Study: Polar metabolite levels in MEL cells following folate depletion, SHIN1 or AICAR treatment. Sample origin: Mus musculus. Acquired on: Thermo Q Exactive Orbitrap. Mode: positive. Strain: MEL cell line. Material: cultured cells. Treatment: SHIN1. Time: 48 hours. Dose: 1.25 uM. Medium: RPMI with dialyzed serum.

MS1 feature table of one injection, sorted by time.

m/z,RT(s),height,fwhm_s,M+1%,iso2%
524.505,102,3.8e5,6,-,-
711.506,102,3.7e5,6,-,-
92.620,102,3.6e5,9,-,-
371.102,102,3.5e5,12,-,-
488.325,102,2.6e5,9,10,-
366.373,102,2.4e5,4,-,-
504.870,102,2.2e5,4,-,-
537.167,102,2.6e5,9,48,21
791.538,103,1.3e6,12,-,-
796.583,103,1.1e6,16,48,-
89.842,103,9.6e5,14,-,-
819.609,103,9.5e5,14,-,-
751.545,103,9.3e5,20,-,-
760.512,103,9.3e5,25,-,-
774.562,103,8.8e5,13,51,-
758.222,103,8.4e5,9,65,-
820.583,103,8.1e5,14,-,-
878.571,103,7.6e5,12,-,-
86.952,103,7.5e5,17,-,-
460.294,103,7.3e5,11,-,-
800.578,103,6.7e5,14,-,-
778.576,103,6.4e5,20,-,-
436.343,103,6.3e5,10,42,-
533.719,103,5.8e5,7,122,-
689.492,103,5.7e5,12,-,-
563.069,103,5.3e5,7,87,-
79.840,103,5.0e5,16,-,-
799.561,103,4.7e5,6,-,-
519.043,103,4.6e5,6,7,-
504.321,103,4.5e5,12,16,-
468.390,103,4.4e5,15,14,-
524.710,103,4.2e5,4,-,-
86.950,103,4.0e5,17,-,-
554.177,103,3.9e5,7,-,-
87.063,103,3.6e5,14,-,-
90.066,103,3.5e5,19,-,-
167.034,103,2.7e5,6,-,-
510.489,103,2.3e5,7,19,-
261.148,103,2.2e5,4,-,-
260.157,103,1.9e5,3,-,-
495.358,103,1.9e5,4,-,-
703.510,105,1.6e6,14,-,-
716.523,105,1.6e6,23,-,-
81.506,105,1.5e6,23,-,-
84.396,105,1.5e6,19,-,-
690.542,105,1.4e6,22,-,-
752.558,105,1.4e6,30,47,-
87.176,105,1.2e6,19,-,-
860.615,105,9.7e5,19,80,-
802.594,105,9.0e5,16,-,-
84.395,105,8.5e5,19,-,-
790.573,105,7.8e5,10,-,-
78.280,105,7.7e5,17,-,-
81.170,105,7.6e5,17,-,-
795.572,105,7.5e5,16,-,-
87.174,105,6.3e5,17,-,-
84.061,105,5.5e5,11,-,-
829.557,105,5.5e5,11,-,-
799.604,105,5.4e5,25,-,-
424.364,105,5.1e5,11,13,-
826.595,105,4.8e5,9,-,-
798.563,105,4.7e5,16,-,-
819.573,105,4.3e5,13,-,-
723.515,105,4.2e5,13,-,-
81.169,105,4.0e5,17,-,-
853.557,105,4.0e5,7,-,-
416.268,105,3.9e5,10,11,-
84.731,105,3.7e5,7,-,-
85.842,105,3.5e5,6,-,-
539.050,105,3.1e5,10,-,-
401.341,105,3.1e5,7,-,-
81.617,105,3.1e5,9,-,-
79.952,105,3.0e5,13,-,-
532.352,105,2.6e5,4,9,-
548.348,105,2.6e5,10,-,-
482.405,105,2.2e5,10,-,-
676.491,106,1.6e6,16,49,-
818.605,106,1.5e6,19,-,-
690.507,106,1.3e6,19,-,-
767.577,106,1.3e6,16,-,-
87.398,106,1.3e6,32,-,-
700.527,106,9.4e5,35,63,-
838.629,106,8.4e5,26,45,-
726.507,106,8.0e5,10,-,-
436.400,106,7.7e5,11,-,-
81.504,106,7.7e5,22,-,-
392.346,106,7.0e5,13,-,-
748.549,106,6.7e5,11,-,-
354.337,106,6.2e5,11,-,-
824.580,106,6.0e5,14,-,-
82.732,106,5.2e5,9,-,-
714.507,106,5.2e5,14,-,-
125.000,106,5.1e5,23,-,-
417.358,106,5.1e5,16,36,-
383.204,106,4.6e5,10,-,-
406.280,106,4.3e5,9,16,-
650.476,106,4.2e5,10,-,-
78.278,106,3.8e5,19,-,-
78.391,106,3.5e5,7,-,-
749.583,106,3.5e5,12,-,-
